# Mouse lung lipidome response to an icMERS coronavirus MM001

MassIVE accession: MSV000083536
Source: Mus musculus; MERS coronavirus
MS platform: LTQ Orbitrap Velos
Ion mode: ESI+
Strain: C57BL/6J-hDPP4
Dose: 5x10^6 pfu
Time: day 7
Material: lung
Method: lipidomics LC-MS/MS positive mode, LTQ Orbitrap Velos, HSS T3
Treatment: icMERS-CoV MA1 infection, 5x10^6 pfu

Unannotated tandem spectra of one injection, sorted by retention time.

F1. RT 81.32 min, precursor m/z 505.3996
161.1145 -> I=3 / 191.0921 -> I=3 / 196.2157 -> I=3 / 210.1399 -> I=4 / 219.0075 -> I=3 / 251.1719 -> I=3 / 256.0359 -> I=5 / 259.2619 -> I=5 / 291.3407 -> I=3 / 293.2388 -> I=4 / 297.3167 -> I=3 / 315.1568 -> I=3 / 365.4104 -> I=4 / 375.1380 -> I=6 / 387.2407 -> I=4 / 393.3594 -> I=4 / 401.2982 -> I=3 / 403.1339 -> I=7 / 417.4265 -> I=14 / 418.2159 -> I=4 / 420.2978 -> I=6 / 445.3367 -> I=24 / 446.2261 -> I=7 / 447.4662 -> I=30 / 448.4507 -> I=3 / 451.3603 -> I=2 / 454.3937 -> I=3 / 459.2031 -> I=3 / 461.3942 -> I=4 / 463.4872 -> I=3 / 464.2901 -> I=9 / 477.5527 -> I=4 / 487.5661 -> I=100 / 488.4460 -> I=16 / 490.9779 -> I=3 / 496.9481 -> I=20

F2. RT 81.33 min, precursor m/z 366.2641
123.0866 -> I=4 / 123.9293 -> I=5 / 139.0691 -> I=8 / 145.1520 -> I=3 / 168.1788 -> I=5 / 169.0322 -> I=6 / 181.2003 -> I=4 / 224.2307 -> I=5 / 228.9001 -> I=4 / 230.1676 -> I=5 / 237.1194 -> I=3 / 238.2362 -> I=4 / 240.3005 -> I=3 / 262.2523 -> I=10 / 265.2693 -> I=5 / 268.1593 -> I=7 / 278.1712 -> I=6 / 279.1597 -> I=9 / 284.3170 -> I=19 / 302.9468 -> I=11 / 305.2774 -> I=13 / 306.3687 -> I=50 / 307.2442 -> I=17 / 308.1221 -> I=26 / 309.0780 -> I=20 / 319.2022 -> I=5 / 324.3083 -> I=17 / 330.3354 -> I=14 / 335.0941 -> I=5 / 338.2165 -> I=5 / 339.3125 -> I=3 / 340.1815 -> I=8 / 348.2673 -> I=79 / 349.2888 -> I=100 / 350.2941 -> I=8 / 357.9399 -> I=4

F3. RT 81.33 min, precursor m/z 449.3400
141.1433 -> I=68 / 143.1087 -> I=7 / 149.0164 -> I=8 / 153.1299 -> I=5 / 154.0983 -> I=3 / 183.1236 -> I=4 / 191.2109 -> I=3 / 263.2108 -> I=4 / 274.0409 -> I=5 / 279.2583 -> I=6 / 289.1442 -> I=37 / 290.1608 -> I=74 / 291.1692 -> I=100 / 301.2010 -> I=3 / 308.2779 -> I=15 / 309.3129 -> I=26 / 313.1919 -> I=4 / 319.3404 -> I=5 / 323.3254 -> I=5 / 325.3763 -> I=6 / 355.2419 -> I=3 / 361.2803 -> I=13 / 375.4482 -> I=8 / 385.4597 -> I=4 / 388.3660 -> I=6 / 389.4310 -> I=12 / 391.3781 -> I=24 / 401.3335 -> I=8 / 403.4270 -> I=9 / 405.1920 -> I=13 / 406.3776 -> I=3 / 409.4301 -> I=7 / 413.5061 -> I=4 / 431.4507 -> I=73 / 432.3445 -> I=28 / 440.9200 -> I=6

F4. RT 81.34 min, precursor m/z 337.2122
115.1534 -> I=2 / 123.0556 -> I=7 / 149.1920 -> I=5 / 179.1487 -> I=10 / 179.8401 -> I=2 / 181.2276 -> I=3 / 197.2009 -> I=2 / 207.0076 -> I=2 / 211.2191 -> I=2 / 221.2724 -> I=4 / 231.1664 -> I=2 / 235.2094 -> I=2 / 237.2968 -> I=7 / 249.2751 -> I=6 / 250.2052 -> I=4 / 251.2303 -> I=3 / 259.3058 -> I=3 / 261.3179 -> I=5 / 265.1309 -> I=4 / 266.3065 -> I=3 / 278.2677 -> I=5 / 279.1911 -> I=11 / 280.1899 -> I=6 / 291.1029 -> I=15 / 293.2719 -> I=7 / 295.3224 -> I=18 / 301.3322 -> I=4 / 302.3368 -> I=2 / 309.3611 -> I=7 / 310.2570 -> I=2 / 319.2544 -> I=100 / 320.3306 -> I=25 / 321.1940 -> I=6

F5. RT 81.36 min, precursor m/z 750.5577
361.3134 -> I=27 / 364.3002 -> I=61 / 365.2604 -> I=21 / 366.3818 -> I=4 / 387.2777 -> I=31 / 390.2972 -> I=99 / 390.9060 -> I=4 / 451.4545 -> I=4 / 479.5750 -> I=6 / 511.3900 -> I=4 / 526.4370 -> I=5 / 576.7708 -> I=4 / 607.1428 -> I=6 / 608.0215 -> I=4 / 609.6863 -> I=14 / 626.6885 -> I=60 / 650.6772 -> I=4 / 652.7144 -> I=20 / 653.6970 -> I=4 / 655.2009 -> I=5 / 663.6215 -> I=29 / 664.5719 -> I=9 / 665.3633 -> I=4 / 673.5211 -> I=5 / 689.3540 -> I=4 / 690.6221 -> I=25 / 691.9595 -> I=6 / 692.6327 -> I=19 / 694.1627 -> I=6 / 706.7905 -> I=5 / 707.6110 -> I=7 / 714.5945 -> I=7 / 715.6295 -> I=4 / 731.9491 -> I=21 / 732.7528 -> I=100 / 733.8229 -> I=50

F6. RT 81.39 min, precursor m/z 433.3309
98.9843 -> I=100 / 103.0493 -> I=2 / 109.1019 -> I=2 / 109.9496 -> I=2 / 149.0233 -> I=19 / 154.1202 -> I=5 / 196.1728 -> I=1 / 208.9528 -> I=16 / 210.9496 -> I=16 / 212.9461 -> I=2 / 235.0562 -> I=1 / 320.0271 -> I=2 / 422.3269 -> I=2 / 428.2858 -> I=1

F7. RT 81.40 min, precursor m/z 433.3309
85.1112 -> I=41 / 123.0745 -> I=4 / 127.1703 -> I=63 / 127.8826 -> I=2 / 141.1467 -> I=67 / 149.0646 -> I=19 / 154.1662 -> I=19 / 155.1584 -> I=11 / 181.1750 -> I=3 / 209.1438 -> I=8 / 211.0123 -> I=10 / 275.1533 -> I=100 / 286.9606 -> I=3 / 289.1309 -> I=100 / 293.2650 -> I=21 / 302.3104 -> I=5 / 307.2703 -> I=22 / 313.0945 -> I=3 / 314.3854 -> I=2 / 319.0916 -> I=18 / 320.9606 -> I=80 / 321.9139 -> I=4 / 323.0046 -> I=60 / 324.0997 -> I=4 / 345.2973 -> I=6 / 362.3630 -> I=2 / 373.3825 -> I=17 / 374.3724 -> I=4 / 375.2582 -> I=20 / 390.2362 -> I=3 / 392.2417 -> I=2 / 397.4483 -> I=4 / 398.4441 -> I=3 / 415.3960 -> I=45 / 416.3422 -> I=28 / 424.9969 -> I=4

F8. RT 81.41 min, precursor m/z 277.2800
132.1384 -> I=44 / 146.1540 -> I=100 / 149.0237 -> I=1 / 221.1171 -> I=4

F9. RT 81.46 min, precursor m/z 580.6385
301.3106 -> I=16 / 302.3110 -> I=15 / 520.5163 -> I=12 / 521.5197 -> I=11 / 562.7964 -> I=100 / 563.7344 -> I=96 / 571.6086 -> I=9

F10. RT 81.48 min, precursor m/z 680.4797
356.4077 -> I=3 / 365.2214 -> I=3 / 492.5186 -> I=3 / 497.7617 -> I=4 / 502.1852 -> I=3 / 515.9341 -> I=3 / 525.3853 -> I=3 / 527.8307 -> I=3 / 535.6669 -> I=3 / 562.3730 -> I=3 / 565.7393 -> I=3 / 568.5037 -> I=5 / 575.6899 -> I=3 / 583.6678 -> I=6 / 586.5732 -> I=3 / 593.4803 -> I=4 / 594.6796 -> I=3 / 595.5216 -> I=8 / 606.6124 -> I=5 / 608.5347 -> I=4 / 620.6753 -> I=22 / 621.6777 -> I=7 / 622.5598 -> I=12 / 623.6665 -> I=4 / 624.5223 -> I=30 / 627.6994 -> I=3 / 634.5004 -> I=4 / 636.3954 -> I=3 / 644.6227 -> I=7 / 645.5121 -> I=9 / 649.4716 -> I=3 / 662.0427 -> I=20 / 662.6789 -> I=100 / 663.6034 -> I=71 / 664.3455 -> I=6 / 671.3219 -> I=3

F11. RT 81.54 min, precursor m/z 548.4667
237.2596 -> I=6 / 264.3062 -> I=6 / 292.2876 -> I=6 / 296.0320 -> I=3 / 305.2970 -> I=3 / 306.2233 -> I=4 / 359.3049 -> I=4 / 385.4405 -> I=3 / 431.3650 -> I=4 / 436.3423 -> I=3 / 448.4091 -> I=3 / 461.2754 -> I=9 / 463.0038 -> I=14 / 464.0913 -> I=3 / 467.0262 -> I=3 / 471.5628 -> I=3 / 472.4192 -> I=6 / 475.5084 -> I=4 / 487.6783 -> I=8 / 488.5706 -> I=21 / 489.5257 -> I=17 / 490.4132 -> I=20 / 491.3909 -> I=8 / 493.2625 -> I=9 / 502.7060 -> I=6 / 503.7753 -> I=3 / 504.7632 -> I=5 / 506.0147 -> I=6 / 512.6186 -> I=11 / 513.5741 -> I=10 / 518.5096 -> I=3 / 530.5034 -> I=100 / 531.4728 -> I=72 / 532.3937 -> I=8 / 538.8827 -> I=3 / 539.8703 -> I=8

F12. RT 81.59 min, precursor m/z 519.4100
95.0858 -> I=83 / 97.1014 -> I=38 / 99.0992 -> I=27 / 109.1013 -> I=100 / 121.1004 -> I=28 / 123.0421 -> I=55 / 123.1163 -> I=52 / 135.1171 -> I=41 / 151.1495 -> I=37 / 165.1601 -> I=41 / 181.0835 -> I=89 / 193.1741 -> I=32 / 195.0993 -> I=76 / 212.1998 -> I=35 / 223.0927 -> I=31 / 239.1243 -> I=60 / 253.1407 -> I=59 / 255.1200 -> I=76 / 263.2549 -> I=58 / 280.2639 -> I=75 / 281.2685 -> I=68 / 313.1611 -> I=53 / 387.1992 -> I=59 / 469.4883 -> I=38 / 501.4865 -> I=70

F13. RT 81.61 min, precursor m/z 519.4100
123.1653 -> I=5 / 137.1472 -> I=4 / 181.1884 -> I=6 / 237.2828 -> I=6 / 253.2136 -> I=4 / 255.2320 -> I=10 / 263.2133 -> I=3 / 280.3310 -> I=4 / 281.2831 -> I=11 / 311.3230 -> I=5 / 313.3127 -> I=4 / 327.3789 -> I=7 / 337.3432 -> I=6 / 351.4308 -> I=3 / 387.4602 -> I=4 / 407.3865 -> I=6 / 431.2944 -> I=7 / 432.4032 -> I=4 / 435.4019 -> I=5 / 441.2019 -> I=4 / 443.3110 -> I=6 / 445.3631 -> I=16 / 453.4786 -> I=5 / 459.3513 -> I=33 / 460.4065 -> I=7 / 461.4199 -> I=35 / 462.4160 -> I=6 / 473.5201 -> I=6 / 475.3207 -> I=5 / 476.2349 -> I=4 / 477.5633 -> I=6 / 484.5055 -> I=4 / 489.0046 -> I=3 / 501.5063 -> I=100 / 502.3673 -> I=23 / 510.9615 -> I=7

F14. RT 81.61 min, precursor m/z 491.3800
97.1008 -> I=64 / 100.1233 -> I=42 / 109.0020 -> I=45 / 109.1021 -> I=61 / 123.0799 -> I=65 / 170.1808 -> I=39 / 175.1127 -> I=55 / 179.0268 -> I=100 / 207.8936 -> I=42 / 228.0549 -> I=40 / 269.1356 -> I=80 / 329.1544 -> I=61 / 417.2175 -> I=92 / 473.3616 -> I=83

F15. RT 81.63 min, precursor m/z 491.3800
137.0804 -> I=4 / 169.1978 -> I=5 / 253.2983 -> I=4 / 255.1697 -> I=4 / 284.9919 -> I=3 / 305.2951 -> I=5 / 337.2563 -> I=3 / 343.2713 -> I=4 / 359.2282 -> I=4 / 375.2887 -> I=4 / 379.2756 -> I=3 / 387.3447 -> I=4 / 395.4612 -> I=4 / 397.3274 -> I=4 / 403.2665 -> I=15 / 406.1951 -> I=5 / 407.2541 -> I=4 / 415.2096 -> I=4 / 417.4912 -> I=9 / 419.3438 -> I=5 / 430.3581 -> I=4 / 431.2812 -> I=37 / 432.1640 -> I=11 / 433.1926 -> I=29 / 435.4422 -> I=4 / 443.8156 -> I=3 / 445.0960 -> I=5 / 447.3195 -> I=6 / 450.3054 -> I=13 / 455.5401 -> I=10 / 456.3324 -> I=3 / 457.4427 -> I=4 / 472.7100 -> I=8 / 473.4582 -> I=100 / 474.3882 -> I=39 / 483.0774 -> I=7

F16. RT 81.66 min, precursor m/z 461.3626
85.1210 -> I=28 / 99.1015 -> I=33 / 141.1518 -> I=74 / 149.0645 -> I=8 / 155.1238 -> I=50 / 181.1670 -> I=2 / 251.2652 -> I=2 / 255.2013 -> I=5 / 269.2399 -> I=3 / 287.2144 -> I=3 / 289.1836 -> I=100 / 303.2616 -> I=63 / 307.2419 -> I=34 / 313.2189 -> I=2 / 321.2469 -> I=29 / 327.3011 -> I=2 / 329.3038 -> I=3 / 331.2855 -> I=2 / 342.8444 -> I=2 / 373.4170 -> I=2 / 376.2660 -> I=2 / 377.3808 -> I=2 / 387.3983 -> I=6 / 401.2917 -> I=11 / 402.3306 -> I=2 / 403.2766 -> I=11 / 404.2857 -> I=2 / 405.3887 -> I=4 / 415.3914 -> I=3 / 417.4410 -> I=2 / 419.2186 -> I=2 / 420.2740 -> I=2 / 425.4864 -> I=3 / 426.4694 -> I=2 / 443.3490 -> I=27 / 444.3164 -> I=6

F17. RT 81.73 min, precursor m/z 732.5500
184.1274 -> I=100 / 185.2326 -> I=3 / 399.4636 -> I=2 / 475.5159 -> I=1 / 494.4630 -> I=1 / 532.8034 -> I=1 / 545.5508 -> I=1 / 547.4922 -> I=2 / 591.7460 -> I=2 / 618.7622 -> I=1 / 634.7184 -> I=1 / 635.7579 -> I=1 / 645.5183 -> I=4 / 647.6746 -> I=10 / 648.3391 -> I=1 / 669.7299 -> I=1 / 671.7904 -> I=2 / 672.7310 -> I=6 / 673.6189 -> I=4 / 674.6577 -> I=3 / 686.7654 -> I=2 / 688.6262 -> I=2 / 691.0133 -> I=1 / 696.5724 -> I=2 / 697.7546 -> I=2 / 713.9039 -> I=10 / 714.8937 -> I=18 / 715.7776 -> I=15 / 716.8486 -> I=1

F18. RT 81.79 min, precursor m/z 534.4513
92.0663 -> I=76 / 138.1787 -> I=70 / 218.8944 -> I=73 / 228.1901 -> I=72 / 256.2632 -> I=97 / 284.8146 -> I=73 / 296.3318 -> I=97 / 298.8970 -> I=84 / 334.1111 -> I=80 / 415.8560 -> I=96 / 508.9084 -> I=100 / 525.1946 -> I=70 / 530.2705 -> I=88

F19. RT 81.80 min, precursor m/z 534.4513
181.1821 -> I=5 / 197.1707 -> I=5 / 269.1945 -> I=7 / 319.1357 -> I=5 / 329.3181 -> I=5 / 343.3723 -> I=5 / 363.3511 -> I=5 / 379.3629 -> I=5 / 387.3071 -> I=6 / 389.1252 -> I=5 / 397.9007 -> I=10 / 399.4235 -> I=6 / 403.3272 -> I=6 / 404.3258 -> I=5 / 409.2219 -> I=7 / 419.3882 -> I=5 / 431.3938 -> I=7 / 433.4454 -> I=5 / 447.3988 -> I=35 / 452.4891 -> I=9 / 462.6508 -> I=5 / 471.4788 -> I=7 / 472.5037 -> I=9 / 474.2282 -> I=34 / 475.3123 -> I=45 / 476.3644 -> I=27 / 477.5363 -> I=8 / 478.7649 -> I=5 / 488.4585 -> I=13 / 490.4607 -> I=5 / 491.3900 -> I=14 / 499.4847 -> I=20 / 506.7434 -> I=6 / 516.5596 -> I=94 / 517.4141 -> I=100 / 518.4326 -> I=9

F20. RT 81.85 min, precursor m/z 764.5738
91.0551 -> I=2 / 95.0855 -> I=3 / 102.1279 -> I=35 / 109.1005 -> I=2 / 146.9808 -> I=2 / 184.0735 -> I=100 / 185.0768 -> I=19 / 186.0777 -> I=9 / 205.0674 -> I=2 / 239.2375 -> I=3 / 261.1802 -> I=2 / 302.3678 -> I=2 / 339.0090 -> I=2 / 393.3629 -> I=2 / 396.3365 -> I=2 / 423.9247 -> I=2 / 436.2100 -> I=2 / 501.9339 -> I=2 / 532.7010 -> I=2 / 623.5041 -> I=13 / 640.5949 -> I=5 / 706.5792 -> I=2 / 730.1460 -> I=2 / 731.8747 -> I=2 / 757.2084 -> I=2 / 757.2522 -> I=2 / 764.5834 -> I=2

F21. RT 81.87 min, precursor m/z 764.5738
184.1868 -> I=13 / 185.1764 -> I=5 / 186.1868 -> I=4 / 218.2378 -> I=3 / 435.4705 -> I=3 / 465.5667 -> I=10 / 467.4037 -> I=4 / 475.4276 -> I=3 / 491.6520 -> I=6 / 493.4482 -> I=5 / 508.5423 -> I=3 / 536.6711 -> I=2 / 575.6734 -> I=5 / 579.7847 -> I=3 / 603.7828 -> I=4 / 605.8302 -> I=3 / 620.6136 -> I=3 / 623.6302 -> I=100 / 624.7463 -> I=4 / 627.3380 -> I=3 / 632.7904 -> I=5 / 640.7980 -> I=13 / 663.6776 -> I=3 / 679.6606 -> I=5 / 704.4728 -> I=13 / 705.4683 -> I=13 / 706.7385 -> I=8 / 718.6254 -> I=3 / 719.8691 -> I=3 / 721.6285 -> I=10 / 728.8373 -> I=8 / 729.8458 -> I=8 / 745.8442 -> I=6 / 746.7764 -> I=47 / 747.7242 -> I=31 / 748.7902 -> I=4

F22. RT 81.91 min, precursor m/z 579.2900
137.1173 -> I=3 / 239.2299 -> I=10 / 267.3023 -> I=12 / 273.2018 -> I=1 / 277.2243 -> I=1 / 301.1845 -> I=100 / 302.1526 -> I=1 / 405.3124 -> I=1 / 407.4090 -> I=1 / 408.6547 -> I=1 / 419.3568 -> I=1 / 461.4933 -> I=2 / 465.3983 -> I=1 / 475.3342 -> I=1 / 491.3512 -> I=1 / 497.5594 -> I=2 / 504.5025 -> I=1 / 505.4256 -> I=2 / 513.6565 -> I=3 / 518.6550 -> I=4 / 519.4256 -> I=12 / 520.3653 -> I=2 / 521.4519 -> I=6 / 522.7336 -> I=1 / 533.9003 -> I=1 / 535.4326 -> I=1 / 536.5132 -> I=2 / 542.5534 -> I=2 / 543.5235 -> I=3 / 544.4764 -> I=1 / 545.5440 -> I=1 / 549.5081 -> I=1 / 560.7902 -> I=14 / 561.6028 -> I=24 / 562.7593 -> I=13 / 571.0101 -> I=8

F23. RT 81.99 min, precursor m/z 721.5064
95.0856 -> I=3 / 97.1018 -> I=2 / 109.1017 -> I=2 / 146.9824 -> I=3 / 164.9874 -> I=1 / 184.0734 -> I=100 / 185.0773 -> I=9 / 197.0780 -> I=2 / 215.1117 -> I=1 / 255.1200 -> I=2 / 469.1971 -> I=3 / 539.8807 -> I=1 / 564.2823 -> I=1 / 595.3365 -> I=3 / 601.5098 -> I=2 / 605.3616 -> I=2 / 623.4943 -> I=3 / 627.5979 -> I=2 / 657.4213 -> I=1 / 661.4819 -> I=2

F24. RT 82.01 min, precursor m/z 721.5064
184.0629 -> I=48 / 283.2659 -> I=6 / 352.4263 -> I=10 / 437.2653 -> I=6 / 455.3737 -> I=5 / 477.4917 -> I=6 / 492.4258 -> I=8 / 531.5596 -> I=10 / 533.5862 -> I=14 / 549.3909 -> I=7 / 585.4678 -> I=7 / 589.5613 -> I=7 / 591.4915 -> I=7 / 593.0502 -> I=6 / 595.5693 -> I=30 / 597.6522 -> I=26 / 598.8773 -> I=6 / 606.8958 -> I=10 / 621.5809 -> I=5 / 622.7919 -> I=6 / 623.7075 -> I=30 / 633.0131 -> I=13 / 636.3983 -> I=6 / 645.7273 -> I=11 / 647.4495 -> I=15 / 650.6052 -> I=8 / 658.2914 -> I=6 / 661.5079 -> I=49 / 662.5221 -> I=14 / 663.5824 -> I=23 / 675.7548 -> I=6 / 683.5797 -> I=7 / 685.7363 -> I=9 / 702.8378 -> I=38 / 703.6466 -> I=100 / 704.6639 -> I=46

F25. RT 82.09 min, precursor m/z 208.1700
166.0861 -> I=1 / 166.1225 -> I=1 / 166.1593 -> I=1 / 190.1586 -> I=1 / 208.1695 -> I=100

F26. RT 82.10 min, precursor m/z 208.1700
95.9025 -> I=3 / 99.1229 -> I=8 / 110.0473 -> I=3 / 116.0782 -> I=22 / 132.1536 -> I=9 / 136.0825 -> I=7 / 137.1339 -> I=5 / 138.0200 -> I=3 / 144.1467 -> I=9 / 146.0929 -> I=8 / 149.0702 -> I=11 / 150.1750 -> I=12 / 152.1293 -> I=29 / 162.0918 -> I=5 / 163.1573 -> I=7 / 165.0588 -> I=24 / 166.1243 -> I=100 / 166.9184 -> I=7 / 177.1982 -> I=8 / 178.9987 -> I=5 / 180.1873 -> I=51 / 190.1444 -> I=39 / 191.0919 -> I=38 / 193.9738 -> I=8

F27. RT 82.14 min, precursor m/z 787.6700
184.0556 -> I=100 / 185.0861 -> I=8 / 457.4818 -> I=1 / 485.3438 -> I=1 / 487.5735 -> I=1 / 505.4538 -> I=1 / 509.5252 -> I=1 / 531.4872 -> I=2 / 559.6447 -> I=2 / 599.5554 -> I=1 / 631.8672 -> I=1 / 633.6448 -> I=1 / 646.6597 -> I=2 / 647.7374 -> I=2 / 671.6688 -> I=1 / 673.6255 -> I=1 / 699.8359 -> I=2 / 702.0283 -> I=3 / 702.9463 -> I=2 / 711.6046 -> I=2 / 712.5800 -> I=1 / 713.8940 -> I=1 / 725.8037 -> I=1 / 727.6757 -> I=16 / 728.6305 -> I=5 / 729.6665 -> I=8 / 741.9370 -> I=2 / 743.6626 -> I=1 / 744.6570 -> I=2 / 745.6864 -> I=2 / 751.8654 -> I=2 / 752.7922 -> I=3 / 754.7423 -> I=1 / 768.9492 -> I=3 / 769.7706 -> I=33 / 770.6895 -> I=8

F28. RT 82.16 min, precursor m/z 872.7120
184.1054 -> I=34 / 313.3021 -> I=1 / 525.7102 -> I=1 / 532.0493 -> I=1 / 551.6672 -> I=1 / 573.5853 -> I=11 / 574.7014 -> I=2 / 575.6428 -> I=57 / 577.6729 -> I=10 / 587.5889 -> I=1 / 599.6411 -> I=48 / 601.7421 -> I=4 / 616.0341 -> I=1 / 616.7172 -> I=2 / 687.8387 -> I=9 / 689.5323 -> I=2 / 754.5819 -> I=1 / 785.9294 -> I=1 / 788.1139 -> I=2 / 812.2698 -> I=4 / 813.2786 -> I=5 / 814.5664 -> I=4 / 826.8141 -> I=1 / 830.9541 -> I=2 / 837.9639 -> I=9 / 854.8707 -> I=15 / 855.9330 -> I=100 / 857.0764 -> I=3

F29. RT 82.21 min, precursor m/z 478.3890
261.2641 -> I=4 / 268.2588 -> I=5 / 271.2650 -> I=4 / 290.3568 -> I=4 / 291.3375 -> I=5 / 293.1806 -> I=5 / 309.2437 -> I=6 / 322.2935 -> I=4 / 341.3213 -> I=4 / 351.1543 -> I=4 / 360.3776 -> I=5 / 362.3406 -> I=5 / 377.3976 -> I=5 / 390.4461 -> I=9 / 391.2875 -> I=22 / 395.7586 -> I=4 / 401.6789 -> I=5 / 404.4467 -> I=8 / 415.0158 -> I=6 / 416.2755 -> I=4 / 418.4406 -> I=19 / 419.3943 -> I=24 / 420.4597 -> I=21 / 421.3712 -> I=9 / 422.3768 -> I=4 / 427.4247 -> I=4 / 432.7006 -> I=6 / 433.4059 -> I=6 / 434.4427 -> I=8 / 436.4095 -> I=9 / 437.3382 -> I=11 / 442.2961 -> I=5 / 443.3163 -> I=15 / 460.3244 -> I=100 / 461.4256 -> I=78 / 462.6611 -> I=5

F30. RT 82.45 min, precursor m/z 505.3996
183.1885 -> I=4 / 209.2563 -> I=6 / 276.2219 -> I=4 / 277.1749 -> I=5 / 281.8009 -> I=5 / 283.2027 -> I=5 / 299.2145 -> I=5 / 311.2741 -> I=4 / 353.1743 -> I=6 / 357.3621 -> I=9 / 373.3311 -> I=10 / 387.3397 -> I=6 / 391.0303 -> I=4 / 403.3202 -> I=5 / 404.2402 -> I=5 / 411.4819 -> I=5 / 413.4118 -> I=5 / 417.3823 -> I=6 / 419.8925 -> I=17 / 429.3397 -> I=6 / 441.6858 -> I=4 / 442.4296 -> I=4 / 443.4267 -> I=5 / 445.3789 -> I=39 / 446.2962 -> I=8 / 447.4775 -> I=29 / 448.5199 -> I=8 / 459.2105 -> I=4 / 461.4445 -> I=7 / 464.2181 -> I=10 / 467.3678 -> I=6 / 469.5134 -> I=8 / 483.4115 -> I=6 / 487.5491 -> I=100 / 488.4708 -> I=22 / 497.0653 -> I=6
